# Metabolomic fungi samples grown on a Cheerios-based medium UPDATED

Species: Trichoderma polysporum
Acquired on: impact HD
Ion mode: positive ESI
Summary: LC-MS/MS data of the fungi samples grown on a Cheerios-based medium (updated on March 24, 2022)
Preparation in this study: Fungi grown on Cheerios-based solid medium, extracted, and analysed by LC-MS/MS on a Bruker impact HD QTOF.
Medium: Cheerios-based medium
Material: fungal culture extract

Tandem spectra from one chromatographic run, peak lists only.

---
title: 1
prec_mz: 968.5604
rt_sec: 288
mz: [841.4929,440.2514,355.1982,653.3624,842.4951,809.4523,454.2669,816.4968,827.4789,823.4703,738.4150,282.1810,270.1448,724.3976,810.4553,654.3643,441.2545,671.4136]
intensity: [100.0,63.6,61.6,51.4,50.3,35.8,30.5,28.2,27.8,27.2,23.4,20.0,19.8,18.3,16.4,16.2,15.5,14.9]

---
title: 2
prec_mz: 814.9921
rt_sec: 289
mz: [355.1985,270.1457,440.2514,454.2672,669.3935,456.2825,296.1977,653.3641,507.3298,356.2016,371.2296,521.3455,199.1078,282.1820,455.2701,738.4155,667.3770,441.2551]
intensity: [100.0,47.5,45.5,43.0,23.2,20.7,20.2,19.7,18.1,17.5,15.9,14.7,13.6,13.2,12.2,12.0,11.9,11.5]

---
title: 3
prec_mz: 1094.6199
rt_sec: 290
mz: [440.2520,809.4542,724.4001,355.1989,639.3490,426.2344,725.4033,653.3594,810.4547,341.1827,454.2650,270.1447,441.2560,640.3508,654.3624,1094.6257,738.4159,568.3109]
intensity: [100.0,84.0,82.3,74.8,64.5,41.4,36.8,36.7,33.4,26.9,22.2,22.0,20.7,19.0,17.8,15.9,15.8,15.5]

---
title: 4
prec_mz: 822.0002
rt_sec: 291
mz: [355.1985,454.2673,270.1457,669.3939,667.3789,521.3469,455.2702,356.2015,296.1979,456.2817,752.4329,371.2299,409.2820,199.1081,541.3361,670.3986,384.2249,668.3822]
intensity: [100.0,77.2,46.8,25.2,22.5,20.7,19.7,19.4,19.3,19.2,14.0,13.9,12.1,11.7,8.9,8.8,8.2,7.8]

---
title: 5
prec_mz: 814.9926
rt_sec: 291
mz: [355.1988,454.2674,270.1457,440.2518,669.3938,356.2014,507.3302,456.2818,282.1819,667.3796,455.2699,371.2301,296.1982,395.2668,653.3637,199.1084,521.3449,752.4313]
intensity: [100.0,56.0,46.6,25.4,22.8,19.9,19.5,19.4,16.3,15.6,15.3,13.9,13.7,12.4,11.9,11.8,10.1,8.3]

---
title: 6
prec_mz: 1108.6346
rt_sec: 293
mz: [440.2513,823.4682,738.4147,653.3624,355.1981,824.4705,739.4166,654.3647,441.2545,454.2668,1108.6365,568.3096,270.1453,910.4999,356.2013,667.3787,825.4720,740.4190]
intensity: [100.0,92.7,91.1,85.6,66.2,40.0,37.3,28.6,25.1,24.9,21.6,16.1,16.0,15.5,12.0,10.7,10.6,7.6]

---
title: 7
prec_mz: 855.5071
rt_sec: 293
mz: [855.5094,296.1972,211.1443,409.2819,537.3405,852.9869,853.4884,447.2357,297.2003,665.3979,183.1497,853.9914,430.2114,429.2246,838.4839,191.1176,257.1251,381.2871]
intensity: [100.0,91.6,29.5,26.7,22.5,21.8,19.4,16.9,15.4,15.2,13.4,11.9,11.9,11.8,8.7,8.5,8.1,7.4]

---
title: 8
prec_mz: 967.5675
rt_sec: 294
mz: [355.1980,440.2503,842.4814,454.2660,653.3628,809.4536,841.4936,843.4813,817.4854,838.4811,855.5071,839.4703,282.1817,738.4154,823.4661,724.3986,270.1450,824.4654]
intensity: [100.0,94.0,88.2,57.1,56.6,54.4,41.6,40.0,39.3,38.3,37.9,37.5,37.0,36.9,35.9,35.8,33.9,33.1]

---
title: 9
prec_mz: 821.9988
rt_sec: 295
mz: [355.1980,454.2663,270.1451,669.3918,521.3448,667.3780,456.2802,296.1971,455.2696,356.2005,371.2291,409.2811,752.4301,199.1075,541.3345,670.3938,384.2244,668.3802]
intensity: [100.0,78.5,45.7,23.4,21.6,20.7,19.6,19.5,19.2,18.9,13.8,12.4,12.3,11.5,8.5,8.5,8.3,7.8]

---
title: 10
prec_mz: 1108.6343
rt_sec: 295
mz: [440.2503,823.4663,738.4142,653.3611,355.1980,824.4712,739.4169,654.3648,454.2668,441.2535,1108.6340,568.3084,270.1457,910.4994,356.2013,825.4713,667.3771,740.4191]
intensity: [100.0,87.3,84.4,81.9,67.4,36.9,35.2,30.5,27.1,25.9,20.7,16.6,14.6,13.6,12.9,9.6,8.4,7.6]

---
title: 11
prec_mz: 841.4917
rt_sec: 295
mz: [282.1816,841.4918,395.2655,197.1286,523.3241,651.3832,169.1329,447.2354,283.1835,355.1981,429.2248,430.2097,367.2697,257.1250,191.1177,652.3812,270.1458,454.2656]
intensity: [100.0,83.7,28.0,27.3,19.5,16.0,15.9,15.2,14.2,13.1,11.6,10.2,10.1,10.1,10.1,8.3,8.1,7.8]

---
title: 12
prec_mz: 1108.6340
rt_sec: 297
mz: [440.2507,823.4676,738.4144,653.3629,355.1987,824.4723,739.4180,654.3666,454.2672,441.2542,341.1826,1108.6377,568.3114,270.1449,910.4976,667.3782,825.4739,356.2020]
intensity: [100.0,79.1,76.9,69.3,45.5,34.2,28.1,27.3,22.1,20.6,20.1,17.4,15.2,11.6,11.1,10.4,8.3,8.0]

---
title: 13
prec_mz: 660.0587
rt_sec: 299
mz: [355.1985,270.1455,296.1975,199.1082,454.2668,356.2015,299.1723,398.2404,211.1442,384.2254,313.1877,483.2932,455.2686,271.1480,409.2816,242.1502,584.3408,537.3401]
intensity: [100.0,87.7,43.0,42.4,42.3,19.7,19.6,18.2,17.6,16.5,14.2,13.6,12.3,12.0,11.6,10.9,10.2,9.2]

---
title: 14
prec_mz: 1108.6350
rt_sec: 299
mz: [440.2505,738.4148,823.4675,653.3616,355.1982,824.4708,739.4174,654.3650,441.2532,1108.6379,454.2650,568.3100,270.1447,910.4978,356.2002,825.4741,655.3663,740.4181]
intensity: [100.0,88.9,82.1,76.8,62.6,37.5,31.5,26.5,24.7,17.0,16.9,16.0,14.6,12.9,12.2,8.5,7.5,6.5]

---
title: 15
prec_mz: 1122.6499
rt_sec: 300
mz: [454.2663,837.4822,752.4301,667.3775,355.1981,838.4860,455.2696,753.4325,668.3810,270.1446,1122.6512,582.3250,356.2010,924.5139,839.4885,754.4355,669.3851,1019.5864]
intensity: [100.0,56.0,54.9,54.1,50.3,24.6,23.4,22.9,18.7,12.7,12.3,11.0,9.5,9.2,6.1,4.9,4.9,4.3]

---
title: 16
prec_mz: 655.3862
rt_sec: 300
mz: [355.1981,270.1452,199.1077,282.1815,454.2666,299.1721,398.2404,356.2010,384.2249,197.1284,483.2924,313.1872,271.1482,455.2681,395.2656,584.3409,242.1505,523.3245]
intensity: [100.0,88.7,45.4,41.8,40.9,22.0,20.0,19.3,17.7,16.1,15.9,14.2,12.6,12.0,11.6,11.3,10.5,10.4]

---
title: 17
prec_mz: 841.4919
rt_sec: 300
mz: [282.1819,841.4926,395.2659,197.1285,523.3241,447.2362,651.3820,283.1848,169.1335,430.2110,429.2241,355.1976,367.2713,191.1176,652.3806,257.1251,302.1505,524.3239]
intensity: [100.0,81.2,27.4,26.5,20.9,16.8,16.7,15.8,15.7,13.3,11.2,10.8,10.7,9.4,8.4,8.1,7.9,7.9]

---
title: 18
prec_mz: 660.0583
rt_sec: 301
mz: [355.1985,270.1451,199.1079,296.1966,454.2659,299.1721,384.2251,356.2007,398.2412,211.1437,385.2099,313.1879,483.2942,242.1499,271.1474,128.0704,300.1552,455.2667]
intensity: [100.0,83.5,50.7,41.7,37.3,24.1,21.0,20.8,19.6,17.4,15.1,13.5,13.1,12.6,12.3,11.7,11.2,10.7]

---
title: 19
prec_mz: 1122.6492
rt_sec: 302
mz: [454.2668,752.4309,355.1986,837.4833,667.3778,455.2689,838.4855,753.4329,668.3809,582.3253,270.1459,1122.6510,356.2005,924.5143,754.4340,839.4836,669.3844,456.2723]
intensity: [100.0,54.0,53.4,52.4,51.6,26.8,24.7,22.8,20.8,13.1,12.9,11.6,8.2,7.7,6.0,6.0,5.6,4.9]

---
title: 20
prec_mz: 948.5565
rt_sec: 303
mz: [440.2510,355.1983,816.4976,653.3632,789.4510,809.4520,738.4150,817.4997,802.4823,823.4664,803.4750,724.3987,282.1817,270.1449,790.4540,454.2666,639.3466,441.2534]
intensity: [100.0,82.1,79.9,65.0,62.4,42.7,42.4,39.9,39.4,39.2,38.0,34.6,32.5,30.2,29.4,27.5,25.0,24.5]

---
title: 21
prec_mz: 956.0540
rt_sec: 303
mz: [802.4825,355.1980,440.2509,823.4677,454.2663,738.4147,653.3629,803.4832,788.4674,816.4977,817.4851,270.1459,667.3791,282.1814,824.4703,752.4308,837.4838,789.4698]
intensity: [100.0,82.7,78.0,53.8,50.8,49.7,48.5,48.2,40.4,37.6,29.6,25.5,23.2,21.7,20.3,20.3,19.7,19.0]

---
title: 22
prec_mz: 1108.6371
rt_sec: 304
mz: [440.2514,738.4155,823.4684,653.3626,355.1985,824.4713,739.4183,654.3657,454.2672,1108.6357,441.2548,568.3099,270.1453,910.4999,356.2018,667.3782,825.4730,740.4223]
intensity: [100.0,89.6,89.0,81.1,66.8,39.1,35.4,28.6,28.0,21.9,21.4,16.8,15.0,14.0,11.9,10.3,9.8,8.2]

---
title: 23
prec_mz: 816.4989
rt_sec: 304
mz: [296.1978,816.4993,211.1447,409.2821,537.3408,297.2013,408.2261,183.1498,391.2008,665.4005,390.2148,381.2877,152.1070,257.1256,373.1881,410.2849,538.3430,799.4766]
intensity: [100.0,81.6,34.3,27.1,20.0,17.0,15.9,15.4,12.0,11.9,11.9,8.2,7.7,6.8,6.6,6.3,5.9,5.9]

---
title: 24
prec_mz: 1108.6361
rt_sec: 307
mz: [440.2513,738.4161,823.4681,653.3626,355.1983,824.4703,739.4178,454.2659,654.3652,441.2541,1108.6360,270.1454,568.3104,910.5007,667.3765,356.2009,341.1833,825.4725]
intensity: [100.0,86.3,84.5,78.2,55.9,36.0,34.1,29.0,27.6,23.5,21.4,17.5,16.5,13.5,13.1,12.5,11.2,10.7]

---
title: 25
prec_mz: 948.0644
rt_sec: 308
mz: [802.4831,803.4855,440.2516,823.4682,355.1985,738.4156,653.3625,282.1817,824.4724,739.4185,894.5051,454.2658,654.3663,804.4865,270.1456,441.2538,523.3243,395.2659]
intensity: [100.0,47.4,44.9,41.5,38.3,35.9,35.6,19.3,17.1,14.4,12.5,12.1,12.1,12.1,11.5,10.3,10.2,10.2]

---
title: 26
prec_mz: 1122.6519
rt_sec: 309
mz: [454.2671,837.4839,752.4314,667.3786,355.1987,838.4874,455.2706,753.4348,668.3818,1122.6523,270.1456,582.3259,924.5153,356.2016,839.4900,754.4383,669.3856,925.5176]
intensity: [100.0,60.5,57.5,53.9,51.6,26.4,23.8,22.6,18.8,16.2,11.7,11.4,9.8,9.5,6.5,5.5,4.9,4.6]

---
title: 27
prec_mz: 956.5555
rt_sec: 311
mz: [803.4690,355.1983,454.2672,802.4833,440.2514,804.4704,653.3629,823.4688,738.4156,282.1819,837.4847,270.1457,667.3790,752.4318,395.2664,824.4705,739.4188,654.3667]
intensity: [100.0,80.9,61.1,58.9,50.8,44.2,42.6,41.5,36.2,33.6,27.1,25.3,24.8,22.7,18.7,18.7,16.7,13.6]

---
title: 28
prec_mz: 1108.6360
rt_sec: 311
mz: [440.2514,738.4160,653.3622,823.4681,355.1986,739.4178,824.4721,654.3660,454.2672,441.2534,1108.6350,568.3093,270.1448,356.2018,910.4992,825.4727,740.4193,455.2703]
intensity: [100.0,89.8,83.7,80.8,74.6,36.3,36.2,28.2,27.9,24.4,18.6,17.3,17.2,13.2,11.8,10.7,8.3,7.4]

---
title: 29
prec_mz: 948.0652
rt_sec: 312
mz: [802.4830,355.1993,803.4766,454.2680,440.2509,823.4685,738.4172,653.3627,282.1819,804.4744,270.1458,667.3785,752.4332,824.4714,837.4833,395.2657,739.4203,455.2712]
intensity: [100.0,90.6,75.4,61.7,47.7,41.7,39.5,35.6,34.1,31.8,26.9,22.0,19.7,19.1,17.7,17.7,17.5,17.0]

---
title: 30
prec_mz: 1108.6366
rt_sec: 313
mz: [454.2674,355.1983,752.4309,667.3785,440.2521,837.4831,653.3623,738.4160,823.4702,455.2718,838.4854,270.1458,668.3821,753.4329,824.4698,739.4175,908.5249,356.2015]
intensity: [100.0,72.9,53.2,52.9,51.7,51.7,39.5,37.5,37.1,30.0,24.6,22.9,19.5,19.2,17.1,15.2,14.7,14.2]

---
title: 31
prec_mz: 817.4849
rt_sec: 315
mz: [296.1978,817.4835,211.1443,409.2818,538.3255,183.1493,297.2008,666.3843,381.2878,410.2850,263.1403,391.1975,262.1545,199.1453,539.3279,800.4616,425.2423,212.1480]
intensity: [100.0,58.0,37.1,25.6,18.5,16.6,16.4,8.8,7.6,6.0,5.5,5.3,5.2,5.0,4.8,4.6,4.5,3.7]

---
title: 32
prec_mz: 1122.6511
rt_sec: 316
mz: [454.2666,752.4306,837.4833,667.3777,355.1983,838.4864,455.2699,753.4335,668.3810,1122.6515,270.1451,582.3254,356.2010,924.5156,839.4888,754.4375,669.3843,925.5165]
intensity: [100.0,58.3,58.1,52.6,50.8,26.4,24.6,22.8,19.5,14.8,12.4,12.1,9.4,9.3,6.6,5.9,4.5,4.5]

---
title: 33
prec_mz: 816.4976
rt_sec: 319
mz: [296.1973,816.4973,211.1446,409.2816,355.1988,297.2013,183.1500,270.1465,537.3402,408.2272,381.2879,538.3283,391.1963,410.2870,665.3958,666.3848,390.2157,262.1546]
intensity: [100.0,47.9,37.5,30.2,21.4,17.7,14.1,11.5,11.3,11.3,10.3,9.3,8.3,7.5,7.4,6.8,6.8,6.5]

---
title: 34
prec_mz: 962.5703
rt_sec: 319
mz: [802.4820,454.2666,355.1982,837.4832,752.4302,667.3779,803.4850,817.4842,838.4855,753.4321,668.3798,818.4869,282.1818,270.1452,455.2683,816.4977,296.1974,804.4871]
intensity: [100.0,71.2,70.1,59.2,54.2,51.7,47.0,46.8,28.8,23.1,21.2,20.9,20.6,20.4,17.5,14.3,14.2,12.4]

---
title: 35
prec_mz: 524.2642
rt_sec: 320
mz: [130.0651,193.1595,131.0673,184.0731,109.0647,144.0797,181.0856,95.0859,209.0775]
intensity: [100.0,11.3,10.9,3.6,3.6,2.5,2.2,2.2,2.1]

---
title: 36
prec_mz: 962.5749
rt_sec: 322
mz: [355.1978,454.2661,752.4305,816.4970,837.4837,667.3774,817.4944,270.1454,802.4826,838.4843,753.4323,803.4769,825.4534,455.2692,296.1964,282.1817,356.2021,668.3799]
intensity: [100.0,93.0,64.3,62.4,60.8,58.1,43.1,36.1,35.2,27.5,27.2,26.7,26.3,23.4,22.2,20.0,19.7,18.6]

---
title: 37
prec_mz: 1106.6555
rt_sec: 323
mz: [454.2660,355.1973,752.4280,667.3784,823.4675,837.4825,653.3605,440.2482,193.1591,738.4122,270.1449,455.2675,838.4827,356.2003,668.3802,509.2589,753.4282,654.3659]
intensity: [100.0,95.5,54.7,53.2,47.9,47.2,46.8,45.0,39.4,38.5,32.8,24.1,21.5,21.3,19.9,16.4,15.6,15.1]

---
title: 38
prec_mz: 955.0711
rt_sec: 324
mz: [802.4822,355.1981,803.4797,454.2671,837.4829,667.3799,752.4288,282.1816,270.1452,130.0652,838.4821,455.2679,440.2531,908.5195,804.4794,668.3793,753.4335,395.2663]
intensity: [100.0,61.0,55.5,49.0,41.9,39.7,36.3,29.1,24.5,21.5,20.1,18.3,18.2,16.9,16.6,14.9,14.6,14.0]

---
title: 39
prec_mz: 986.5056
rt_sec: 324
mz: [355.1981,193.1592,454.2668,270.1443,489.2709,667.3765,455.2702,752.4244,296.1958,837.4849,440.2518,687.4081,356.2007,838.4818,199.1076,509.2539,194.1628,404.2162]
intensity: [100.0,93.4,72.7,47.9,32.1,27.2,22.6,20.8,20.5,20.3,19.9,19.3,18.9,18.8,18.4,16.1,13.4,12.1]

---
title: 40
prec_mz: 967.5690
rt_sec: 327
mz: [355.1979,454.2666,270.1456,440.2512,356.2008,802.4846,653.3632,738.4149,667.3785,752.4296,455.2665,669.3938,827.4762,837.4819,816.4971,199.1075,823.4709,803.4766]
intensity: [100.0,59.2,45.7,43.7,21.8,21.8,19.4,18.8,18.6,18.2,17.9,16.5,16.2,16.0,15.7,15.4,14.7,14.6]

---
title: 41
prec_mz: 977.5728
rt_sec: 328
mz: [355.1982,454.2666,270.1454,440.2512,667.3765,455.2685,837.4827,356.2007,752.4299,489.2730,653.3658,687.4101,669.3929,823.4659,838.4867,824.4699,199.1088,282.1812]
intensity: [100.0,73.0,48.5,38.7,29.2,24.9,24.4,22.9,22.2,20.6,19.3,18.5,17.6,16.5,15.8,14.4,14.1,13.2]

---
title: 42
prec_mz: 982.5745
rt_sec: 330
mz: [355.1988,454.2673,270.1454,440.2522,667.3773,489.2709,687.4072,653.3630,837.4829,356.2021,455.2700,752.4299,738.4141,669.3925,855.5073,602.3584,688.4136,838.4846]
intensity: [100.0,62.8,45.0,33.7,25.9,23.6,21.1,20.5,20.0,16.8,16.5,15.0,14.1,13.8,13.7,12.8,12.8,12.3]

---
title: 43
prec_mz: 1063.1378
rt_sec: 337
mz: [1030.6559,355.1971,440.2508,809.4532,1031.6558,823.4678,454.2683,653.3638,270.1450,724.4009,738.4130,1016.6402,810.4514,455.2710,441.2548,824.4720,1032.6573,667.3752]
intensity: [100.0,97.5,78.5,62.5,52.9,44.1,42.9,42.0,32.6,29.1,24.4,22.9,22.1,21.8,21.0,19.4,18.3,18.1]

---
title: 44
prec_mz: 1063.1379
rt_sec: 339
mz: [355.1994,440.2508,454.2659,809.4509,1038.6232,270.1453,653.3655,1030.6545,724.3993,1031.6550,738.4149,823.4695,639.3470,1039.6211,810.4528,752.4379,356.2008,725.4025]
intensity: [100.0,75.4,61.5,50.1,48.8,46.6,45.5,44.0,40.5,38.8,36.8,31.2,26.8,24.4,23.7,22.3,21.6,20.6]

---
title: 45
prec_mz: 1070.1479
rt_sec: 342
mz: [1030.6541,823.4667,1031.6573,738.4155,440.2514,653.3613,355.1980,824.4709,1032.6615,454.2668,739.4192,667.3767,910.5000,654.3661,270.1457,296.1970,441.2553,1005.5720]
intensity: [100.0,58.8,57.2,37.6,34.5,32.6,27.7,25.6,21.1,15.1,14.7,12.1,11.3,11.3,10.2,9.2,8.1,6.6]

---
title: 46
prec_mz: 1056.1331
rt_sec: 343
mz: [355.1990,440.2516,454.2674,823.4707,653.3623,270.1454,738.4135,1016.6350,1017.6465,667.3788,455.2702,809.4518,282.1822,752.4337,1030.6493,356.2029,426.2354,654.3575]
intensity: [100.0,62.9,62.7,44.3,39.0,36.3,34.7,33.6,26.2,25.5,24.3,20.9,20.5,19.9,18.9,17.5,17.2,16.4]

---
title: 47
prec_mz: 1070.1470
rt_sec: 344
mz: [1030.6534,823.4675,1031.6577,355.1986,440.2516,738.4149,653.3623,454.2672,824.4700,739.4177,1032.6602,296.1974,654.3641,270.1449,910.4993,441.2544,537.3418,667.3807]
intensity: [100.0,68.0,61.8,47.5,47.1,43.8,41.0,34.3,26.3,22.0,17.7,17.0,15.5,15.3,13.9,10.8,10.1,9.9]

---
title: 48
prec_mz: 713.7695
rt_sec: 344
mz: [355.1987,270.1454,199.1068,296.1973,384.2232,454.2683,356.2019,299.1715,669.3926,123.0412,440.2492,128.0714,469.2769,209.0786,237.1109,653.3666,584.3406,537.3442]
intensity: [100.0,91.5,47.0,37.3,31.3,26.7,23.6,19.5,14.5,14.2,14.0,11.2,9.9,9.6,9.2,9.0,8.8,8.7]

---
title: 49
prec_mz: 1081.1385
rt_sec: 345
mz: [355.1987,454.2641,440.2509,1052.6317,1053.6410,823.4672,738.4136,270.1457,837.4836,653.3643,667.3781,752.4269,356.2034,824.4673,1038.6167,654.3652,1044.6295,1054.6272]
intensity: [100.0,72.8,70.5,68.9,58.6,56.0,50.7,47.2,44.4,39.8,38.1,34.9,26.7,24.6,23.8,22.4,20.2,19.5]

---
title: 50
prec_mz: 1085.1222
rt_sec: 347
mz: [1085.1227,355.1996,454.2682,440.2526,823.4702,653.3597,270.1451,738.4153,667.3782,455.2705,837.4853,824.4685,1038.6165,1053.6171,356.1977,441.2519,1054.6106,739.4156]
intensity: [100.0,46.9,30.0,29.0,24.1,22.3,20.4,19.3,18.8,14.1,13.0,12.6,10.6,10.5,10.3,10.2,9.9,9.0]

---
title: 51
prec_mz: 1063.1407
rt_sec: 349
mz: [823.4694,355.1978,440.2519,454.2683,653.3615,738.4124,1017.6385,1016.6404,1030.6533,824.4688,739.4146,270.1458,1031.6569,667.3784,837.4843,441.2518,1018.6310,654.3655]
intensity: [100.0,85.3,85.0,80.4,74.9,67.5,63.4,60.7,56.9,43.2,36.5,34.5,32.3,30.4,26.9,24.4,21.4,21.0]

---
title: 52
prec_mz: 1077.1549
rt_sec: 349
mz: [1030.6544,454.2662,1031.6573,837.4826,355.1978,752.4292,667.3770,838.4865,1032.6594,753.4334,455.2691,668.3796,296.1982,270.1458,924.5155,665.3976,537.3383,622.3827]
intensity: [100.0,72.8,62.1,61.5,46.9,39.5,37.0,25.7,20.7,20.4,19.0,14.1,13.6,12.0,10.3,8.3,7.9,7.8]

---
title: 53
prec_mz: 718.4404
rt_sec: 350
mz: [355.1989,270.1445,199.1087,454.2675,356.2005,341.1580,123.0396,299.1731,296.1949,282.1819,384.2265,327.2016,137.0578,483.2929,584.3400,329.1537,271.1409,228.1349]
intensity: [100.0,84.5,59.0,45.1,21.7,20.7,18.4,17.0,16.1,14.8,14.8,14.4,13.4,13.0,13.0,12.5,12.3,12.0]

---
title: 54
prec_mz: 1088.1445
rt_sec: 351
mz: [355.1980,454.2670,837.4815,440.2503,752.4300,1038.6171,1072.6655,738.4138,270.1451,667.3780,823.4683,653.3588,1073.6669,1039.6279,824.4661,838.4897,1085.1160,455.2711]
intensity: [100.0,91.8,52.3,48.4,38.0,37.0,36.5,35.2,35.0,31.1,31.0,28.3,28.3,27.2,26.1,25.4,20.2,19.4]

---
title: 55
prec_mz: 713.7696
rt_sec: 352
mz: [355.1981,270.1454,454.2667,199.1082,282.1821,356.2016,669.3942,299.1725,398.2414,483.2916,384.2240,455.2697,197.1285,313.1899,395.2666,584.3413,242.1505,523.3248]
intensity: [100.0,75.0,45.7,34.0,30.1,20.2,19.6,15.8,15.1,13.5,12.9,12.2,11.2,10.8,9.9,9.3,8.8,8.6]

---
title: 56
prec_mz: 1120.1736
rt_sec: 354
mz: [454.2668,837.4827,355.1972,752.4310,838.4849,667.3770,277.2186,455.2693,1116.6849,1117.6886,440.2488,753.4370,356.2000,270.1419,823.4706,653.3641,668.3781,924.5075]
intensity: [100.0,94.6,68.8,63.1,45.0,40.2,31.7,30.2,27.1,25.1,24.0,23.3,20.7,18.2,17.1,17.1,16.8,15.5]

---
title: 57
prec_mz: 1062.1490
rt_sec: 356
mz: [1016.6368,454.2655,1017.6407,837.4825,355.1978,752.4304,667.3787,838.4843,282.1808,455.2692,1018.6402,270.1453,908.5212,753.4324,523.3227,668.3807,909.5155,622.3779]
intensity: [100.0,89.1,64.2,63.4,60.0,53.3,48.7,27.0,22.8,21.7,21.0,19.8,19.5,18.4,13.6,12.7,8.9,8.1]

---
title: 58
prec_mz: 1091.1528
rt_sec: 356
mz: [1072.6631,823.4669,1073.6663,440.2505,355.1982,738.4155,653.3638,824.4667,454.2674,1074.6652,654.3645,739.4166,270.1451,296.1983,441.2520,537.3374,910.4937,667.3829]
intensity: [100.0,74.3,55.7,55.5,51.3,49.3,42.6,33.7,27.6,21.1,20.9,19.1,17.6,16.7,13.3,13.0,12.8,12.1]

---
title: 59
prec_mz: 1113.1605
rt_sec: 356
mz: [454.2670,1102.6705,837.4830,355.1977,752.4307,667.3766,1103.6722,823.4628,838.4847,455.2687,270.1452,440.2524,824.4650,738.4193,668.3791,753.4283,282.1821,582.3268]
intensity: [100.0,75.7,66.4,64.8,61.5,55.1,51.9,43.0,36.0,33.8,31.9,28.3,26.4,24.3,23.0,21.5,19.6,19.1]

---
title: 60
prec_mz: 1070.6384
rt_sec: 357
mz: [355.1986,454.2670,837.4810,667.3794,752.4268,270.1472,455.2692,1038.6206,1017.6281,823.4618,753.4329,440.2500,356.2012,838.4752,668.3785,738.4144,582.3257,653.3613]
intensity: [100.0,73.0,46.8,42.3,36.3,32.9,30.2,28.5,27.3,24.3,23.9,22.7,20.1,19.6,15.5,14.9,14.5,13.1]

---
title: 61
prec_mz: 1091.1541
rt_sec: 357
mz: [454.2661,355.1982,1058.6503,823.4700,837.4850,1059.6573,667.3788,1080.6296,752.4304,738.4169,653.3672,1072.6603,440.2503,824.4675,838.4871,1081.6381,455.2703,1073.6722]
intensity: [100.0,94.1,79.1,57.5,56.8,55.0,53.2,47.7,42.8,37.5,36.3,35.0,32.4,31.4,27.6,27.6,27.3,23.6]

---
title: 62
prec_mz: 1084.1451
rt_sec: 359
mz: [1058.6499,823.4656,1059.6519,440.2502,653.3641,355.1982,738.4160,454.2645,824.4723,270.1464,282.1816,739.4173,1060.6528,654.3672,356.2014,523.3275,441.2530,910.5001]
intensity: [100.0,73.8,66.9,66.3,60.5,59.6,55.7,34.4,29.5,26.1,25.5,25.0,24.7,23.7,17.3,16.1,14.8,12.7]

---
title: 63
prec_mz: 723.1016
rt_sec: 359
mz: [355.1988,270.1458,199.1083,440.2523,282.1812,384.2240,356.2043,299.1695,454.2634,469.2772,123.0413,242.1523,669.3917,721.5056,651.3830,720.4252,197.1291,721.4571]
intensity: [100.0,87.5,50.4,35.9,33.0,26.6,26.4,23.9,23.7,22.4,15.3,13.5,13.4,12.8,12.4,12.2,12.0,11.9]

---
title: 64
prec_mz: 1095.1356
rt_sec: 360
mz: [355.1979,823.4633,1080.6293,454.2679,440.2517,1081.6321,653.3588,738.4104,752.4294,837.4844,1072.6644,270.1461,824.4694,667.3798,1073.6548,455.2698,654.3637,1074.6560]
intensity: [100.0,94.2,81.6,75.8,69.8,59.7,58.6,51.1,47.9,46.0,43.1,41.3,37.8,36.0,36.0,35.7,28.8,28.5]

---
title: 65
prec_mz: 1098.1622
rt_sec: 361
mz: [1072.6652,454.2671,837.4805,1073.6659,355.1987,667.3779,752.4313,838.4876,1074.6700,455.2697,270.1453,753.4324,296.1981,668.3851,924.5197,537.3411,356.2022,665.3975]
intensity: [100.0,83.5,68.2,57.9,55.2,47.4,42.9,28.3,23.1,22.3,17.9,16.2,15.0,14.7,13.3,10.9,10.0,9.6]

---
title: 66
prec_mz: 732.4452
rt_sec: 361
mz: [355.1993,270.1451,454.2674,199.1085,299.1717,669.3953,296.1979,356.1996,398.2391,455.2679,384.2255,271.1477,584.3375,385.1883,483.2950,397.1831,327.2038,197.0771]
intensity: [100.0,76.5,48.1,29.9,21.1,20.1,19.5,16.5,15.0,14.5,14.3,13.7,12.4,12.0,11.9,9.7,9.6,9.1]

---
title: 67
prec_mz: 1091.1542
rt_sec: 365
mz: [454.2679,837.4819,355.1983,667.3798,752.4336,1072.6682,1058.6417,455.2692,838.4835,270.1451,1073.6591,440.2495,753.4297,668.3787,1059.6451,823.4606,653.3583,1074.6654]
intensity: [100.0,91.6,91.3,72.4,66.1,62.5,36.3,34.6,32.9,29.2,28.1,27.2,23.8,21.2,18.9,18.8,17.9,16.6]

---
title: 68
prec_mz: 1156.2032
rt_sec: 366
mz: [355.1974,454.2687,440.2525,653.3613,823.4649,270.1463,724.3972,837.4772,1108.6354,809.4485,838.4818,752.4316,738.4172,1094.6230,824.4706,795.4341,667.3864,426.2363]
intensity: [100.0,63.9,60.0,51.3,44.2,38.2,37.7,37.2,35.4,34.4,32.1,29.2,28.6,24.6,22.3,22.1,20.9,20.3]

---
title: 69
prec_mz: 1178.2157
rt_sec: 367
mz: [454.2651,355.1988,837.4836,823.4650,440.2520,839.4692,738.4178,653.3612,1110.6219,752.4302,667.3743,1108.6296,1122.6498,270.1459,824.4702,825.4444,1109.6372,456.2500]
intensity: [100.0,79.1,66.7,65.1,65.1,50.9,46.4,45.8,45.7,44.9,43.6,40.5,40.4,39.5,36.9,36.8,33.8,33.1]

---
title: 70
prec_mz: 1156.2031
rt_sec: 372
mz: [823.4666,355.1981,440.2509,653.3611,738.4139,1108.6367,454.2673,824.4682,1109.6412,739.4136,270.1456,837.4818,654.3644,910.5021,752.4313,809.4465,356.2014,1110.6407]
intensity: [100.0,79.6,77.9,76.2,75.2,72.0,53.7,52.1,37.7,31.3,30.9,28.1,25.0,23.1,20.6,19.4,19.0,18.6]

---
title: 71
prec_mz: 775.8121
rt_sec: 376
mz: [355.1986,270.1457,199.1078,454.2665,440.2515,282.1808,669.3917,341.1826,384.2243,356.2021,455.2671,299.1718,242.1511,271.1483,296.1981,584.3437,456.2749,128.0714]
intensity: [100.0,80.4,32.7,27.7,21.5,20.9,20.2,16.7,15.5,14.6,14.0,13.3,11.3,10.2,9.6,8.6,8.3,7.7]

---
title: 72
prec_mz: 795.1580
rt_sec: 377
mz: [355.1990,270.1462,454.2654,371.1920,199.1081,384.2250,669.3919,299.1736,356.1997,440.2504,286.1413,385.2113,296.1964,398.2370,300.1559,456.2798,455.2629,470.2598]
intensity: [100.0,80.8,39.1,31.6,30.4,28.7,26.9,24.4,22.4,22.3,18.8,18.1,17.3,15.8,15.5,14.0,13.7,13.4]

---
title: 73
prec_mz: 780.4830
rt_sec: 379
mz: [355.1985,270.1451,440.2510,199.1081,384.2262,669.3943,282.1819,356.2014,299.1716,469.2777,653.3627,441.2532,754.4470,271.1481,651.3827,456.2803,584.3409,670.3966]
intensity: [100.0,74.0,52.7,31.5,23.7,23.5,22.7,21.3,15.7,14.9,13.8,12.9,11.5,11.2,10.4,9.2,8.5,8.4]

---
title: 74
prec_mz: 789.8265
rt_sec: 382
mz: [355.1981,270.1454,454.2672,199.1079,669.3935,356.2018,296.1971,299.1724,384.2253,483.2924,455.2679,768.4636,398.2395,584.3415,670.3963,456.2794,271.1480,440.2519]
intensity: [100.0,67.8,43.8,32.3,26.7,17.7,17.4,16.8,16.3,11.9,11.7,10.8,10.8,10.5,9.9,9.4,9.3,9.0]
